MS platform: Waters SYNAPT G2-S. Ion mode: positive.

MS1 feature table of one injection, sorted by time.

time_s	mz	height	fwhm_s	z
618	194.119	2.1e2	3	-
618	421.235	2.1e2	4	-
618	111.091	3.3e2	3	-
618	171.149	4.2e2	3	-
619	193.136	2.3e2	1	-
621	171.112	3.2e2	3	-
621	331.213	4.4e2	1	-
621	421.235	1.9e2	2	-
621	279.096	1.9e2	2	-
623	447.269	2.4e2	3	-
623	171.150	3.4e2	5	-
623	634.319	2.4e2	3	-
623	199.180	2.1e2	1	-
624	291.134	4.5e2	2	-
624	331.214	4.3e2	1	-
624	194.116	2.0e2	2	-
625	274.180	2.4e2	1	-
625	129.103	2.0e2	2	-
625	171.113	2.7e2	2	-
625	256.963	2.1e2	2	-
626	104.071	2.4e2	2	-
626	158.012	4.0e2	1	-
626	170.129	2.8e2	1	-
627	147.011	4.1e2	2	-
627	492.282	3.6e2	1	-
627	205.160	3.8e2	2	-
628	244.640	2.7e2	1	-
628	279.091	2.0e2	2	-
628	111.092	3.6e2	1	-
629	125.107	2.3e2	4	-
629	331.714	2.1e2	5	-
629	448.249	2.0e2	3	-
631	359.163	2.2e2	1	-
631	331.215	3.0e2	3	-
632	325.209	1.9e2	3	-
632	448.256	3.3e2	2	-
632	274.181	2.6e2	4	-
632	147.012	2.2e2	3	-
632	421.234	2.1e2	5	-
632	331.715	2.0e2	1	-
632	170.129	2.6e2	1	-
633	514.292	2.1e2	5	-
633	492.280	2.9e2	1	-
633	124.040	2.0e2	1	-
634	171.113	2.3e2	2	-
634	513.308	1.9e2	4	-
634	331.715	2.3e2	1	-
634	104.071	2.3e2	1	-
634	331.214	3.2e2	2	-
635	205.163	4.2e2	1	-
635	279.093	2.9e2	3	-
635	308.234	2.2e2	2	-
636	194.117	2.8e2	1	-
636	325.210	2.5e2	2	-
636	171.113	2.1e2	2	-
636	136.062	2.3e2	1	-
636	421.235	2.2e2	2	-
636	124.039	1.9e2	1	-
636	104.071	3.2e2	1	-
636	331.212	3.1e2	1	-
636	274.179	2.3e2	2	-
637	171.113	2.8e2	2	-
638	447.269	3.4e2	1	-
638	244.642	2.9e2	1	-
638	492.278	2.6e2	1	-
638	274.181	2.6e2	2	-
638	158.012	4.2e2	1	-
639	171.149	3.6e2	2	-
639	291.139	4.3e2	1	-
639	129.101	2.6e2	2	-
640	205.160	3.8e2	2	2
640	477.262	3.3e2	1	-
640	513.312	2.2e2	1	-
641	447.259	2.3e2	2	-
641	205.163	4.1e2	1	-
641	448.262	2.4e2	1	-
641	268.104	2.3e2	1	-
641	421.234	2.3e2	1	-
642	175.624	4.2e2	2	-
642	150.112	2.0e2	6	-
642	361.178	2.0e2	3	-
642	558.321	2.0e2	5	-
642	492.280	2.8e2	2	-
642	292.138	2.0e2	5	-
642	158.013	3.2e2	3	-
642	258.117	2.0e2	2	-
645	279.091	2.1e2	4	-
645	244.644	2.1e2	3	-
645	274.179	2.0e2	4	-
645	345.280	4.3e2	1	-
645	448.252	4.1e2	3	-
645	111.091	3.6e2	1	-
646	194.116	2.7e2	2	-
646	513.309	2.0e2	1	-
646	175.625	3.7e2	1	2
646	256.965	2.6e2	3	-
647	325.210	2.5e2	1	-
647	634.316	2.5e2	1	-
648	171.113	3.0e2	2	-
649	171.151	2.5e2	2	-
649	171.148	4.4e2	2	-
649	448.257	2.5e2	3	-
649	136.062	2.5e2	2	-
650	421.236	2.5e2	2	-
650	331.209	2.2e2	1	-
650	150.115	2.2e2	1	-
650	104.071	2.1e2	1	-
651	449.257	2.2e2	2	-
651	331.213	3.8e2	2	-
652	158.013	2.7e2	1	-
652	634.313	2.3e2	1	-
652	446.263	3.6e2	1	-
652	147.011	3.8e2	2	-
653	279.094	2.7e2	1	-
653	274.680	2.2e2	1	-
653	274.176	2.9e2	1	-
653	448.251	2.7e2	4	-
654	104.073	2.3e2	1	-
654	447.264	1.9e2	4	-
654	175.625	2.8e2	2	-
654	477.259	2.6e2	4	-
654	274.178	4.2e2	1	-
655	325.156	2.4e2	2	-
655	492.277	2.8e2	2	-
657	331.213	4.3e2	3	-
657	124.041	2.0e2	3	-
658	170.129	2.7e2	1	-
658	477.262	2.4e2	3	-
658	345.283	4.4e2	5	-
658	129.102	2.7e2	5	-
658	256.965	2.6e2	3	-
658	111.092	2.3e2	1	-
658	156.077	2.1e2	3	-
658	194.116	1.9e2	4	-
658	448.250	2.2e2	4	-
659	345.280	4.1e2	2	-
660	125.108	2.9e2	1	-
660	147.012	3.1e2	1	-
660	104.071	2.9e2	1	-
660	170.127	2.1e2	1	-
660	308.709	2.8e2	1	-
661	274.180	2.7e2	1	-
661	171.114	3.7e2	3	-
662	558.323	2.7e2	1	-
662	244.643	2.5e2	2	-
662	189.058	2.2e2	2	-
663	279.093	2.3e2	2	-
663	147.011	4.1e2	1	-
663	492.274	3.0e2	2	-
663	492.281	3.3e2	1	-
663	421.234	2.4e2	2	-
664	463.246	2.2e2	1	-
664	170.129	3.2e2	1	-
664	59.061	2.2e2	1	-
664	171.149	4.0e2	2	-
664	268.182	2.2e2	1	-
664	634.316	2.0e2	2	-
665	308.707	2.0e2	1	-
665	175.626	4.1e2	4	-
665	448.253	2.9e2	1	-
666	149.024	2.1e2	1	-
666	194.117	2.1e2	2	-
666	158.013	3.5e2	1	-
666	104.071	2.1e2	3	-
667	111.092	3.7e2	1	-
667	150.113	2.0e2	2	-
667	279.094	2.6e2	1	-
668	274.177	2.6e2	2	-
668	444.253	1.9e2	3	-
668	170.129	3.0e2	4	-
668	157.975	1.9e2	3	-
670	345.286	2.5e2	3	-
671	447.271	3.0e2	1	-
671	171.113	2.3e2	1	-
673	256.963	2.7e2	2	-
673	171.114	3.2e2	1	-
673	156.077	1.9e2	4	-
673	170.129	2.7e2	3	-
674	125.107	1.9e2	3	-
674	421.236	2.8e2	1	-
674	503.278	2.5e2	1	-
675	171.112	2.2e2	7	-
675	463.244	2.1e2	2	-
675	171.149	3.8e2	3	-
675	388.176	2.1e2	2	-
675	176.128	2.0e2	2	-
675	149.025	2.0e2	2	-
675	244.643	3.5e2	2	-
675	59.061	2.6e2	2	-
675	448.257	2.6e2	1	-
676	361.180	2.0e2	1	-
676	256.964	1.9e2	5	-
676	150.112	2.0e2	1	-
676	111.092	2.5e2	2	-
677	477.259	2.1e2	3	-
677	199.179	2.1e2	2	-
677	171.114	2.5e2	2	-
678	421.235	2.3e2	2	-
678	331.212	3.8e2	2	-
678	492.280	2.7e2	3	-
678	268.106	2.2e2	1	-
678	477.263	2.1e2	3	-
678	136.063	2.1e2	3	-
678	129.102	2.1e2	3	-
678	308.233	2.0e2	2	-
679	171.149	3.2e2	2	-
679	175.626	4.5e2	2	-
680	634.317	3.2e2	1	-
680	170.127	2.4e2	1	-
680	189.059	2.0e2	1	-
681	492.277	2.1e2	2	-
681	274.181	3.5e2	1	-
681	331.209	2.2e2	4	-
681	256.964	2.1e2	4	-
682	170.130	2.1e2	3	-
684	244.642	3.0e2	3	-
684	492.283	2.7e2	3	-
684	171.112	2.6e2	4	-
684	345.282	3.9e2	1	1
684	150.112	2.2e2	1	-
685	477.262	2.6e2	1	-
685	448.253	3.1e2	2	-
685	268.179	2.0e2	1	-
685	268.103	1.9e2	5	-
685	331.212	2.9e2	2	-
685	205.664	2.2e2	2	-
686	274.181	3.2e2	1	-
686	111.092	2.4e2	4	-
687	503.281	2.0e2	6	-
687	463.249	1.9e2	2	-
687	158.012	4.4e2	3	-
687	171.149	3.4e2	2	-
687	447.268	2.1e2	3	-
687	170.128	2.3e2	2	-
688	345.280	3.2e2	1	-
688	205.162	4.3e2	2	-
688	205.164	3.6e2	1	-
688	279.093	2.2e2	3	-
689	150.112	2.0e2	3	-
689	388.172	2.0e2	1	-
690	279.091	2.5e2	1	-
690	365.150	2.1e2	1	-
690	194.116	3.0e2	1	-
690	448.251	2.9e2	2	-
690	189.057	2.1e2	3	-
690	244.642	2.6e2	2	-
691	170.129	3.6e2	1	-
691	421.235	2.2e2	2	-
691	205.161	4.3e2	2	-
692	158.012	3.0e2	3	-
692	558.323	2.4e2	1	-
692	150.113	2.5e2	2	-
692	104.071	2.2e2	2	-
692	477.259	2.6e2	3	-
693	256.966	2.7e2	1	-
693	448.249	2.6e2	6	-
693	345.283	3.2e2	2	-
693	125.108	2.3e2	2	-
693	634.316	2.2e2	3	-
694	176.126	2.5e2	1	-
694	147.011	4.4e2	6	-
695	158.012	2.8e2	3	-
695	463.247	2.0e2	4	-
696	171.149	4.0e2	2	-
697	171.115	2.7e2	4	-
697	492.278	2.6e2	2	-
697	194.120	2.3e2	3	-
698	634.316	2.3e2	1	-
698	205.162	4.4e2	3	-
699	256.965	2.2e2	2	-
699	421.236	2.8e2	1	-
700	492.280	3.0e2	1	-
700	171.112	3.0e2	2	-
701	331.214	3.6e2	1	-
701	125.107	2.3e2	3	-
701	158.013	3.8e2	1	-
701	205.164	3.1e2	1	-
701	111.091	2.7e2	1	-
701	279.092	2.0e2	2	-
701	477.261	2.4e2	2	-
703	59.061	1.9e2	4	-
703	244.642	2.3e2	5	-
703	345.281	4.0e2	4	-
703	256.964	2.4e2	5	-
704	171.152	1.9e2	2	-
704	463.247	2.9e2	1	-
704	331.213	3.0e2	1	-
705	477.264	2.1e2	3	-
705	558.316	2.4e2	1	-
706	446.270	2.2e2	1	-
706	448.254	2.6e2	4	-
707	175.625	4.3e2	3	-
707	205.664	3.0e2	2	-
707	274.181	3.0e2	4	2
707	477.258	2.0e2	4	-
708	147.011	3.3e2	3	-
708	492.282	3.1e2	4	-
708	279.092	2.5e2	4	-
708	446.272	3.1e2	2	1
708	365.211	2.4e2	4	-
710	244.641	2.0e2	3	-
710	205.164	4.2e2	4	-
710	448.255	3.4e2	3	-
710	104.071	2.4e2	3	-
710	274.178	2.0e2	4	-
710	331.213	2.5e2	1	-
710	256.962	3.6e2	1	-
711	477.259	2.1e2	4	-
711	308.705	2.4e2	2	-
711	256.965	1.9e2	1	-
712	291.140	3.3e2	1	-
712	634.316	2.2e2	8	1
712	448.251	2.5e2	2	-
712	331.212	3.5e2	1	-
713	171.112	2.5e2	6	-
713	256.963	1.9e2	4	-
714	136.062	2.4e2	2	-
715	150.113	2.2e2	1	-
715	388.178	2.5e2	2	-
715	274.177	2.6e2	1	-
716	244.643	1.9e2	1	-
716	331.212	2.8e2	4	-
717	175.624	3.9e2	2	-
717	492.283	2.9e2	1	-
717	345.282	3.7e2	2	-
718	421.238	2.1e2	2	-
718	104.071	2.5e2	2	-
718	325.211	2.3e2	1	-
719	194.116	2.2e2	4	-
719	345.279	2.1e2	1	-
719	492.279	3.4e2	2	-
719	331.211	2.7e2	2	-
720	331.213	3.1e2	3	-
720	170.129	2.8e2	1	-
720	634.317	1.9e2	1	-
720	158.012	4.1e2	5	-
720	149.023	2.6e2	1	-
721	150.112	2.6e2	2	-
721	111.091	2.3e2	3	-
721	171.147	2.0e2	2	-
723	345.281	3.4e2	4	-
723	492.283	2.3e2	3	-
723	171.113	3.0e2	4	-
723	446.270	2.8e2	3	-
723	558.314	2.1e2	3	-
723	268.177	2.0e2	1	-
724	492.279	2.7e2	2	-
724	422.232	2.1e2	2	-
724	171.150	3.4e2	2	-
725	150.113	2.8e2	1	-
726	244.640	2.4e2	1	-
726	176.127	2.0e2	1	-
726	308.707	2.9e2	3	-
726	477.262	1.9e2	3	-
726	111.092	2.9e2	1	-
726	421.232	2.0e2	1	-
726	256.965	2.1e2	3	-
727	258.114	2.0e2	1	-
727	175.626	4.2e2	2	-
727	279.094	3.1e2	2	-
727	447.270	2.0e2	3	-
728	331.714	2.1e2	3	-
728	463.246	2.1e2	3	-
728	274.180	3.7e2	1	-
729	345.288	2.4e2	1	-
729	111.092	4.1e2	1	-
729	345.280	3.2e2	1	-
730	256.963	2.1e2	1	-
730	492.279	3.5e2	5	-
730	104.071	2.2e2	2	-
730	136.062	2.6e2	2	-
730	308.708	2.2e2	1	-
730	345.284	3.8e2	1	-
731	448.252	2.8e2	4	1
731	199.179	2.0e2	2	-
731	170.127	3.0e2	1	-
731	274.180	2.3e2	1	-
731	634.321	2.8e2	2	-
731	171.112	2.5e2	3	-
732	345.280	3.8e2	2	-
732	175.625	4.4e2	1	-
732	171.114	2.6e2	4	-
732	256.963	2.1e2	2	-
732	447.269	2.0e2	3	-
733	176.126	1.9e2	2	-
733	170.129	2.2e2	5	-
733	514.294	2.1e2	1	-
733	333.146	2.1e2	3	-
734	325.210	2.6e2	2	-
736	111.092	3.3e2	3	-
737	447.255	4.3e2	1	-
737	140.003	4.3e2	1	-
737	291.136	4.4e2	1	-
738	205.161	3.0e2	2	-
738	171.113	2.0e2	1	-
739	171.149	3.9e2	2	-
739	175.625	2.5e2	1	-
739	158.013	2.3e2	2	-
739	158.997	3.7e2	1	-
739	634.316	2.1e2	2	-
